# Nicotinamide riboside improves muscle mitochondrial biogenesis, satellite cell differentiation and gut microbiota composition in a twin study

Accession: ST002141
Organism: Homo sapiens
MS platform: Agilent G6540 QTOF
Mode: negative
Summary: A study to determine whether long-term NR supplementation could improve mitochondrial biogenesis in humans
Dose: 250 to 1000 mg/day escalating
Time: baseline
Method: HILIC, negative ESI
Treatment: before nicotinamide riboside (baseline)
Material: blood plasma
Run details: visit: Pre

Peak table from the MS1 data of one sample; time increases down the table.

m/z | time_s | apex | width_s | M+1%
380.989 | 664 | 1.8e3 | 9 | -
286.986 | 664 | 1.7e3 | 11 | -
246.995 | 664 | 1.7e3 | 7 | -
817.001 | 664 | 1.7e3 | 36 | -
811.000 | 664 | 1.6e3 | 20 | -
298.991 | 664 | 1.5e3 | 4 | -
206.992 | 664 | 1.2e3 | 11 | -
474.991 | 664 | 2.1e3 | 18 | -
404.998 | 664 | 2.1e3 | 9 | -
663.004 | 664 | 1.7e3 | 6 | -
282.994 | 664 | 1.2e3 | 18 | -
981.006 | 664 | 1.2e3 | 20 | -
644.995 | 665 | 2.1e3 | 29 | -
698.997 | 665 | 1.8e3 | 21 | -
428.996 | 665 | 1.7e3 | 6 | -
951.001 | 665 | 1.4e3 | 45 | -
1053.004 | 665 | 1.2e3 | 28 | -
568.998 | 666 | 2.0e3 | 30 | -
552.998 | 666 | 1.9e3 | 4 | -
961.006 | 666 | 1.3e3 | 18 | -
957.003 | 666 | 1.2e3 | 20 | -
969.004 | 666 | 1.1e3 | 23 | -
342.986 | 666 | 2.1e3 | 2 | -
692.998 | 666 | 1.9e3 | 18 | -
320.996 | 666 | 1.8e3 | 6 | -
1032.998 | 666 | 1.3e3 | 10 | -
855.007 | 666 | 1.3e3 | 7 | -
606.995 | 667 | 2.1e3 | 23 | -
348.993 | 667 | 1.9e3 | 17 | -
712.998 | 667 | 1.9e3 | 26 | -
813.006 | 667 | 1.5e3 | 11 | -
284.993 | 667 | 1.5e3 | 22 | -
865.004 | 667 | 1.4e3 | 24 | -
1089.006 | 667 | 1.2e3 | 39 | -
1103.003 | 667 | 1.1e3 | 28 | -
518.993 | 667 | 2.1e3 | 31 | -
302.991 | 667 | 2.0e3 | 9 | -
744.997 | 668 | 1.8e3 | 23 | -
859.002 | 668 | 1.6e3 | 23 | -
272.992 | 668 | 1.2e3 | 9 | -
654.998 | 669 | 2.1e3 | 13 | -
298.995 | 669 | 1.6e3 | 6 | -
1035.006 | 669 | 1.6e3 | 18 | -
981.002 | 669 | 1.4e3 | 33 | -
944.996 | 669 | 1.4e3 | 21 | -
995.003 | 669 | 1.2e3 | 12 | -
762.998 | 669 | 1.8e3 | 28 | -
328.992 | 669 | 1.8e3 | 32 | -
246.984 | 669 | 1.5e3 | 2 | -
888.998 | 669 | 1.5e3 | 27 | -
234.986 | 669 | 1.3e3 | 21 | -
1049.017 | 669 | 1.3e3 | 5 | -
1027.003 | 669 | 1.2e3 | 28 | -
558.993 | 670 | 2.1e3 | 50 | -
634.994 | 670 | 2.1e3 | 32 | -
660.998 | 670 | 2.1e3 | 23 | -
348.990 | 670 | 2.1e3 | 4 | -
767.004 | 670 | 1.6e3 | 21 | -
925.003 | 670 | 1.3e3 | 19 | -
664.997 | 670 | 2.1e3 | 57 | -
574.995 | 670 | 2.0e3 | 24 | -
242.989 | 670 | 2.0e3 | 17 | -
236.981 | 670 | 1.9e3 | 16 | -
494.994 | 670 | 1.9e3 | 4 | -
771.002 | 670 | 1.7e3 | 20 | -
883.003 | 670 | 1.4e3 | 32 | -
997.005 | 670 | 1.2e3 | 21 | -
590.997 | 671 | 2.1e3 | 14 | -
338.997 | 671 | 2.1e3 | 4 | -
873.002 | 671 | 1.7e3 | 43 | -
768.998 | 671 | 1.7e3 | 32 | -
252.986 | 671 | 1.6e3 | 24 | -
766.998 | 671 | 1.5e3 | 23 | -
282.997 | 671 | 1.5e3 | 5 | -
1031.004 | 671 | 1.4e3 | 29 | -
248.996 | 671 | 1.2e3 | 11 | -
582.001 | 671 | 1.2e3 | 7 | -
274.977 | 672 | 2.0e3 | 5 | -
616.994 | 672 | 2.0e3 | 34 | -
702.997 | 672 | 1.9e3 | 43 | -
977.005 | 672 | 1.4e3 | 32 | -
366.992 | 672 | 2.0e3 | 34 | -
953.011 | 672 | 1.4e3 | 9 | -
881.001 | 673 | 1.5e3 | 27 | -
1149.009 | 673 | 1.4e3 | 20 | -
260.994 | 673 | 1.3e3 | 11 | -
867.001 | 673 | 1.6e3 | 45 | -
865.000 | 673 | 1.6e3 | 26 | -
959.003 | 673 | 1.4e3 | 32 | -
1007.004 | 673 | 1.2e3 | 20 | -
212.993 | 673 | 1.2e3 | 10 | -
286.978 | 674 | 2.1e3 | 6 | -
310.994 | 674 | 1.6e3 | 36 | -
291.006 | 674 | 1.5e3 | 7 | -
793.001 | 675 | 2.0e3 | 41 | -
274.987 | 675 | 1.8e3 | 5 | -
794.997 | 675 | 1.8e3 | 34 | -
897.004 | 675 | 1.6e3 | 32 | -
965.005 | 675 | 1.4e3 | 72 | -
1037.006 | 675 | 1.3e3 | 79 | -
1085.009 | 675 | 1.2e3 | 26 | -
460.992 | 675 | 2.0e3 | 41 | -
1005.006 | 675 | 1.4e3 | 43 | -
756.999 | 676 | 1.7e3 | 41 | -
236.981 | 676 | 1.4e3 | 7 | -
1055.005 | 676 | 1.2e3 | 29 | -
839.001 | 677 | 1.6e3 | 24 | -
1003.002 | 677 | 1.4e3 | 25 | -
1013.003 | 677 | 1.2e3 | 44 | -
1025.003 | 677 | 1.2e3 | 25 | -
652.996 | 677 | 1.9e3 | 39 | -
618.994 | 677 | 1.8e3 | 5 | -
907.003 | 677 | 1.6e3 | 24 | -
200.998 | 677 | 1.4e3 | 34 | -
602.996 | 678 | 2.0e3 | 29 | -
428.995 | 678 | 2.0e3 | 4 | -
953.002 | 678 | 1.2e3 | 26 | -
274.992 | 679 | 2.0e3 | 9 | -
624.997 | 679 | 1.9e3 | 17 | -
983.005 | 679 | 1.4e3 | 35 | -
1101.007 | 679 | 1.2e3 | 32 | -
1027.014 | 679 | 1.1e3 | 6 | -
640.995 | 680 | 2.0e3 | 42 | -
284.995 | 680 | 1.9e3 | 36 | -
830.999 | 680 | 1.6e3 | 48 | -
176.998 | 680 | 1.3e3 | 84 | -
1044.998 | 680 | 1.3e3 | 33 | -
1071.007 | 680 | 1.2e3 | 27 | -
224.994 | 680 | 1.2e3 | 3 | -
979.010 | 681 | 1.3e3 | 4 | -
606.997 | 681 | 2.1e3 | 48 | -
330.991 | 681 | 1.9e3 | 13 | -
911.002 | 681 | 1.7e3 | 52 | -
304.993 | 681 | 1.7e3 | 7 | -
843.001 | 681 | 1.6e3 | 42 | -
891.002 | 681 | 1.5e3 | 37 | -
208.985 | 681 | 1.3e3 | 26 | -
282.999 | 682 | 1.9e3 | 8 | -
923.002 | 682 | 1.7e3 | 73 | -
1059.007 | 682 | 1.4e3 | 61 | -
1057.005 | 682 | 1.3e3 | 69 | -
1123.007 | 682 | 1.3e3 | 45 | -
1179.009 | 682 | 1.2e3 | 6 | -
666.997 | 683 | 1.9e3 | 29 | -
288.993 | 683 | 1.7e3 | 6 | -
931.002 | 683 | 1.7e3 | 75 | -
995.001 | 683 | 1.2e3 | 25 | -
1039.004 | 683 | 1.2e3 | 42 | -
754.999 | 683 | 1.9e3 | 76 | -
212.982 | 683 | 1.3e3 | 3 | -
1049.003 | 683 | 1.2e3 | 18 | -
568.994 | 684 | 2.0e3 | 9 | -
236.982 | 684 | 1.7e3 | 13 | -
168.991 | 684 | 1.6e3 | 18 | -
223.000 | 684 | 1.6e3 | 10 | -
786.999 | 684 | 2.1e3 | 49 | -
1047.004 | 684 | 1.3e3 | 44 | -
996.994 | 684 | 1.2e3 | 4 | -
634.991 | 685 | 1.9e3 | 5 | -
901.001 | 685 | 1.5e3 | 48 | -
726.999 | 686 | 2.0e3 | 39 | -
653.001 | 686 | 1.9e3 | 3 | -
246.984 | 686 | 1.8e3 | 8 | -
801.001 | 686 | 1.7e3 | 43 | -
625.002 | 686 | 1.5e3 | 5 | -
983.009 | 686 | 1.4e3 | 2 | -
941.004 | 686 | 1.4e3 | 34 | -
953.005 | 686 | 1.5e3 | 21 | -
236.996 | 686 | 1.2e3 | 9 | -
290.998 | 688 | 1.7e3 | 13 | -
190.994 | 688 | 1.4e3 | 22 | -
945.010 | 688 | 1.4e3 | 4 | -
234.987 | 688 | 1.3e3 | 6 | -
882.994 | 688 | 1.3e3 | 6 | -
821.001 | 688 | 1.6e3 | 59 | -
909.004 | 689 | 1.5e3 | 42 | -
1143.007 | 689 | 1.2e3 | 51 | -
286.991 | 689 | 1.9e3 | 6 | -
678.995 | 689 | 1.8e3 | 9 | -
989.002 | 689 | 1.4e3 | 94 | -
1093.009 | 689 | 1.3e3 | 25 | -
1073.003 | 689 | 1.2e3 | 46 | -
272.994 | 690 | 1.8e3 | 28 | -
248.994 | 690 | 1.5e3 | 10 | -
224.992 | 690 | 1.2e3 | 5 | -
216.992 | 691 | 1.2e3 | 41 | -
738.998 | 691 | 2.1e3 | 24 | -
222.999 | 691 | 1.3e3 | 4 | -
792.995 | 692 | 1.8e3 | 9 | -
298.994 | 692 | 1.8e3 | 24 | -
291.005 | 692 | 1.6e3 | 12 | -
206.990 | 692 | 1.5e3 | 59 | -
1035.000 | 692 | 1.3e3 | 10 | -
971.002 | 692 | 1.3e3 | 43 | -
891.001 | 692 | 1.6e3 | 37 | -
1043.003 | 692 | 1.3e3 | 12 | -
224.996 | 692 | 1.2e3 | 7 | -
209.004 | 692 | 1.2e3 | 6 | -
1079.006 | 692 | 1.2e3 | 99 | -
1004.996 | 693 | 1.2e3 | 6 | -
